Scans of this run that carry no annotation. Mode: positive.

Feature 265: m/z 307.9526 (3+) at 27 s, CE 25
90.9770 999
107.9667 136
202.8953 224
220.9061 413
226.8916 191
242.9071 159
243.9214 551
258.8929 173
262.8869 122
266.9311 293
284.9373 321
290.1798 180
290.2132 153
290.2497 185

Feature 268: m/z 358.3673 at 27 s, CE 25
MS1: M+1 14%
90.9768 54
161.0176 14
168.9633 50
214.8285 10
214.8495 16
220.9343 24
221.9376 15
248.9452 14
289.9244 11
290.0065 19
290.9750 11
298.8770 61
298.9175 15
358.3674 999

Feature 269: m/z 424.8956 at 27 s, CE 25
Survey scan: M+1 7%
80.9483 36
90.9769 548
95.0862 19
96.9220 31
102.1278 29
158.9642 35
220.9340 999
226.9502 23
239.1493 19
288.9212 735
328.8635 34
356.8477 71
374.8578 48
378.8377 32

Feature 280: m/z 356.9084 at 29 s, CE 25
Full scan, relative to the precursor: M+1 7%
80.9482 21
90.9769 603
158.9641 42
216.0762 14
220.9341 999
226.9514 20
261.9619 16
287.0086 16
288.9213 437
306.8740 10
328.8615 36

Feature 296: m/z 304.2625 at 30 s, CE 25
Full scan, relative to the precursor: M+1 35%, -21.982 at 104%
80.9482 42
81.0705 14
90.9770 308
95.0861 14
106.9505 91
107.0858 12
113.0598 49
175.0336 14
236.9081 21
240.8727 12
258.8828 30
272.8571 12
286.1806 28
304.2635 999

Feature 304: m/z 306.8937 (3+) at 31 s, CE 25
81.0705 19
90.9770 999
95.0853 19
158.9643 74
164.9196 17
216.8981 73
238.9070 174
246.8593 22
260.8860 61
264.8698 31
266.8932 35
271.1686 33
275.2003 38
289.1786 89

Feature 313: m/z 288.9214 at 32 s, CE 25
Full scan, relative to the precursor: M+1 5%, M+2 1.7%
90.9770 999
220.9341 580
288.9209 14

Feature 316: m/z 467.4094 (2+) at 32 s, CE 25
81.0704 85
83.0861 55
85.1016 91
90.9769 337
95.0858 166
109.1011 133
183.1739 76
194.9353 55
211.2053 57
220.9346 70
262.9223 157
349.8557 62
417.8462 64
467.4139 999

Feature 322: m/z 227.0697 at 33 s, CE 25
84.9601 245
90.9769 999
102.9703 42
125.0962 23
125.9862 117
143.9965 194
145.0175 15
158.9638 162
162.0068 24
163.0273 58
167.0129 47
186.0437 26
189.1126 17
191.1060 19

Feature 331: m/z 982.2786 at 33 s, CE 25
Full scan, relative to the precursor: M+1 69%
90.9769 329
167.0552 400
225.0425 396
239.0942 487
299.0627 999
301.0582 366
355.0691 530
356.0713 320
357.0686 254
359.0273 533
360.0288 300
361.0252 403
429.0858 355
431.0858 269

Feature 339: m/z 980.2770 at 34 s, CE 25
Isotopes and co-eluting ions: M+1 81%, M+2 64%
90.9770 191
149.0445 102
167.0548 236
221.0844 98
225.0430 283
239.0946 567
281.0492 164
295.1007 100
299.0612 999
355.0690 575
359.0285 727
415.0362 248
429.0884 410
503.1125 118

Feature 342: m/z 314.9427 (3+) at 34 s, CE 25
90.9769 217
139.1112 183
184.8887 330
203.1274 860
232.8903 145
246.8592 363
246.9452 144
250.9007 756
259.1906 513
264.8694 340
268.9107 999
273.9162 164
280.2349 175
298.2444 204

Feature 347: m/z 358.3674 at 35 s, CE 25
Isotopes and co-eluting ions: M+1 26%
80.9481 17
90.9770 78
161.0179 20
168.9634 63
220.9341 33
221.9379 18
248.9446 12
289.9240 13
290.0066 22
290.9768 12
298.8768 55
298.9212 35
308.0193 11
358.3676 999

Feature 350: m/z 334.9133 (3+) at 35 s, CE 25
90.9770 999
102.1279 89
146.9119 122
164.9222 240
178.9017 197
198.9564 72
204.9554 141
214.9175 72
220.9342 368
232.9274 153
250.9386 101
266.9276 142
284.9375 144
294.8810 155

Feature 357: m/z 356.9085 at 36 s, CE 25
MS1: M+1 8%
80.9482 15
90.9770 568
158.9641 40
220.9341 999
226.9518 23
261.9606 17
287.0077 20
288.9214 444
328.8611 32

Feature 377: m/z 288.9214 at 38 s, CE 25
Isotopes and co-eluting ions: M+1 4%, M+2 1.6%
90.9770 999
220.9341 602
288.9211 21

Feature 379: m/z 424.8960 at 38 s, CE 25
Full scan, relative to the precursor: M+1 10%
80.9481 29
90.9770 567
95.0859 28
96.9217 28
102.1278 19
158.9636 26
164.9205 22
220.9342 999
226.9516 20
288.9214 759
328.8645 26
356.8480 73
374.8604 39
402.0120 24

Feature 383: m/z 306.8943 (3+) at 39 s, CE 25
80.9482 18
90.9769 999
109.1010 21
158.9641 92
216.6264 19
216.8992 91
238.9066 214
246.8602 26
260.8865 77
266.8925 24
271.1683 24
275.2004 37
289.1789 85
289.2143 18

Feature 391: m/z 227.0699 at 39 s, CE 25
84.9601 248
90.9770 999
102.9705 39
125.0960 25
125.9862 123
143.9966 193
145.0169 13
158.9638 165
162.0070 31
163.0027 15
163.0275 59
167.0124 37
186.0423 20
191.1067 22

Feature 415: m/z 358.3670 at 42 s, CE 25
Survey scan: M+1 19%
80.9481 23
90.9770 74
161.0182 16
168.9635 59
220.9346 43
221.9369 22
248.9443 19
290.0062 29
290.9753 14
298.8770 49
298.9208 36
308.0184 12
339.9038 14
358.3674 999

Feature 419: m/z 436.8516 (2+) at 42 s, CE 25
80.9482 51
82.9453 40
90.9769 394
95.0857 36
99.0799 31
109.1012 37
152.2313 32
158.9632 50
216.7327 32
220.9340 999
232.9076 58
288.9213 803
298.2830 32
300.8947 42

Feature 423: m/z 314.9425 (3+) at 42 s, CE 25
90.9770 241
139.1114 187
184.8887 210
203.1275 926
232.8901 95
246.8579 203
246.9448 112
250.9002 736
259.1897 532
264.8695 283
268.9110 999
280.2337 200
291.9261 120
298.2446 203

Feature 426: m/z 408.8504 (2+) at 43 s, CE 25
80.9483 999
90.9769 398
107.9671 112
158.9638 132
195.1226 54
204.9554 52
220.9342 118
226.9509 68
272.9432 129
278.8929 178
282.9046 268
300.9156 62
340.8636 354
350.8931 221

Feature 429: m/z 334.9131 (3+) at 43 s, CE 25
90.9770 999
102.1279 104
146.9120 101
164.9216 169
178.9021 140
204.9563 164
214.3354 77
220.9339 326
232.9273 198
250.9382 99
266.9279 156
284.9378 107
288.8795 82
294.8805 99

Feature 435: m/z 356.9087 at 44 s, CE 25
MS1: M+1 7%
80.9485 17
90.9769 587
158.9645 38
216.7602 17
220.9340 999
226.9528 20
261.9627 11
288.9211 451
328.8637 26

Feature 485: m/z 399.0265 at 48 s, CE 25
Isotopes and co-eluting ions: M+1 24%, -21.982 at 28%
80.9480 19
82.9453 10
96.9217 28
98.9189 11
164.0294 45
184.0718 13
198.0519 11
198.8605 14
199.0556 11
226.0445 482
267.0715 53
284.0014 12
358.0939 13
399.0266 999

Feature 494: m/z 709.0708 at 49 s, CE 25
96.9220 117
98.9195 104
164.0295 128
176.0406 97
176.0660 135
180.0035 108
226.0447 458
227.0484 101
242.0183 999
243.0235 105
249.0624 108
254.8247 145
256.8199 102
411.3448 136

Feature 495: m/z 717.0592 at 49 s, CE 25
80.9483 58
89.0600 68
96.9223 95
134.0189 69
164.0294 150
176.0655 103
184.0732 80
192.0399 83
194.0213 158
226.0445 159
249.0605 999
250.0639 88
364.9768 142
424.9301 77

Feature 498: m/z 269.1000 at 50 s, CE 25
80.9483 22
82.9451 28
121.1012 14
133.0495 22
134.0185 11
134.0531 14
135.1169 12
136.0616 999
137.0662 820
141.1272 21
215.1789 14
223.2060 11
233.1892 13
251.1999 73

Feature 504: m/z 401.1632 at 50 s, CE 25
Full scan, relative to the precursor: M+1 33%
80.9482 524
90.9770 112
196.8648 86
206.8935 320
207.0946 80
216.9222 356
226.0444 304
227.0481 94
249.0605 176
265.0338 81
265.1568 83
298.1365 999
309.1133 474
401.1678 171

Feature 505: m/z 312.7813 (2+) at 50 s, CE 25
80.9482 999
95.0860 69
138.9065 103
160.0341 316
162.0502 86
175.0336 86
176.0400 170
176.0654 409
177.0689 880
181.0092 638
196.8647 339
245.0811 115
254.8227 117
271.2257 140

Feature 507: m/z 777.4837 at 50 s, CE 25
162.0498 171
164.0291 253
176.0393 164
176.0654 999
192.0386 232
194.0214 177
210.0494 294
226.0452 226
226.9509 110
249.0607 315
280.0908 157
302.0115 188
312.0406 633
421.9009 134

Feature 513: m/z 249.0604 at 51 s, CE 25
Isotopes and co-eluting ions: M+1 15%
112.8957 23
117.9877 7
118.0862 5
249.0604 999

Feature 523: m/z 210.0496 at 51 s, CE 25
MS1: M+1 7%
106.0864 32
118.0866 6
146.0184 16
150.0543 5
210.0496 999

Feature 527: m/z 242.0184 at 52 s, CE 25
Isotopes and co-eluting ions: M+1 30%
90.9771 29
106.9507 999
110.0713 70
112.0368 29
153.0520 31
161.1322 14
174.0134 391
174.9376 97
207.1382 16
208.1410 23
224.0882 32
224.1673 15
225.1678 17
242.0190 704

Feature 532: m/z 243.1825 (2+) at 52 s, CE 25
90.9768 24
102.0915 68
106.9507 999
123.1169 28
174.9377 101
175.0337 77
176.0412 24
176.0655 223
226.0685 23
226.1796 11
243.1820 103
302.1954 71
424.3069 11

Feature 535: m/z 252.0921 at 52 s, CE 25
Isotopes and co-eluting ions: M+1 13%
192.1012 7
194.0217 9
207.0947 79
211.0524 12
235.0792 19
237.0686 206
252.0919 999

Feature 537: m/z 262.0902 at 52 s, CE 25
88.0760 39
200.2003 999
218.0642 37
244.2268 91

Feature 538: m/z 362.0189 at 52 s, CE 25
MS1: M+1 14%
90.9769 56
158.9638 58
176.0656 22
210.0495 44
226.0228 221
226.0446 999
226.9508 23
248.0264 28

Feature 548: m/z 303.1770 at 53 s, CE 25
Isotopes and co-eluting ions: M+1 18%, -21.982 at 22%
98.9192 5
166.9505 14
303.1769 999

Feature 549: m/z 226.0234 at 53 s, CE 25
90.9769 398
138.1280 27
158.9638 69
166.1222 26
183.0912 51
184.0947 82
184.1327 67
211.1224 999
226.0235 61

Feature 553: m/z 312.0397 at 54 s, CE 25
103.0755 27
161.1168 13
176.0098 20
176.0654 999
244.0795 11
295.2095 15

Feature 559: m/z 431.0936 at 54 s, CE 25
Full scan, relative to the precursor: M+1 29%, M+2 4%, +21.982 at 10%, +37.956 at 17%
90.9769 13
158.9637 26
180.0561 14
181.0644 134
210.0497 15
216.1223 11
217.1254 9
226.9509 40
256.0866 12
257.0956 53
273.0904 103
274.0981 578
431.0936 999

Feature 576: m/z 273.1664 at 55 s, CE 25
273.0897 999
273.1658 748
273.2603 86

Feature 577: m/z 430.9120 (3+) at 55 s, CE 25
158.9642 31
181.0643 161
216.1227 64
217.1259 58
226.9509 89
257.0954 46
273.0901 125
274.0981 999

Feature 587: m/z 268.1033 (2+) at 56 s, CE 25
89.0599 22
95.0858 10
119.0493 25
133.0493 15
133.0858 13
136.0615 999
174.0547 357
180.1748 18
195.1223 11
226.1409 18
226.1794 43
250.1820 19
251.1832 35
253.1695 344

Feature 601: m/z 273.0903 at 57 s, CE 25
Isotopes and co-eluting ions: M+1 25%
273.0898 999
273.1653 59
273.2605 34

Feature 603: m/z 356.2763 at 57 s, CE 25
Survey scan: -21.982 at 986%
356.2761 999

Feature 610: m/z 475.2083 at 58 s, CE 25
96.9216 7
112.8958 45
114.8932 11
120.9313 5
122.9243 6
135.0026 34
135.9770 10
150.9764 15
180.0029 10
217.2494 8
270.9764 14
333.1087 14
349.1041 13
475.2075 999

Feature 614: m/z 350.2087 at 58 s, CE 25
96.9219 43
112.8956 42
151.9507 42
164.0292 39
171.1196 43
176.0655 33
180.0029 30
200.2006 34
244.2270 286
258.2434 81
288.2525 110
304.2618 24
332.2046 24
350.2135 999

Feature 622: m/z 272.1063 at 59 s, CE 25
106.0864 11
132.1019 12
135.9768 18
146.1173 19
212.1633 7
237.1848 7
254.2092 10
254.2483 18
272.1062 999

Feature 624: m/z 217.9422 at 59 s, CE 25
88.0759 390
106.0865 603
200.2006 999

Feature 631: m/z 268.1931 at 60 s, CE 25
80.9482 29
95.0858 25
105.0338 20
109.1014 20
136.0615 999
174.0544 145
180.1743 22
184.0991 78
226.1787 41
227.1539 66
250.1816 48
251.1992 25
253.1695 109
268.1935 237

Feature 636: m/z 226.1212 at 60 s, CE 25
166.0651 43
167.0682 55
183.0909 95
184.0948 214
211.1225 999

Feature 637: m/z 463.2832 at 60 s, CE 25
88.1124 999
122.9245 13
421.2388 12

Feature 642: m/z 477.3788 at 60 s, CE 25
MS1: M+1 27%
102.1279 999

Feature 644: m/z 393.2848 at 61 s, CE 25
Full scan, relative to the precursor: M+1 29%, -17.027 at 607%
376.2584 999

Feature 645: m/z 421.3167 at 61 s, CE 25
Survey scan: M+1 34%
127.1118 10
376.2584 999
394.2691 21
421.3168 56

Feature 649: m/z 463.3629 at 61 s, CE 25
88.1124 999
463.3663 20

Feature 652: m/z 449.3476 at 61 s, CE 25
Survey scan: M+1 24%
112.8958 38
114.8931 25
135.0014 22
136.1603 24
176.0630 23
180.0019 31
376.2583 864
394.2720 22
449.3463 999

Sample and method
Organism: Homo sapiens
Mass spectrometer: ABI Sciex 6600 TripleTOF
Strain: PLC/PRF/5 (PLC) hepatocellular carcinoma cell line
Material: Cultured cells
Genotype: wild type
Sample: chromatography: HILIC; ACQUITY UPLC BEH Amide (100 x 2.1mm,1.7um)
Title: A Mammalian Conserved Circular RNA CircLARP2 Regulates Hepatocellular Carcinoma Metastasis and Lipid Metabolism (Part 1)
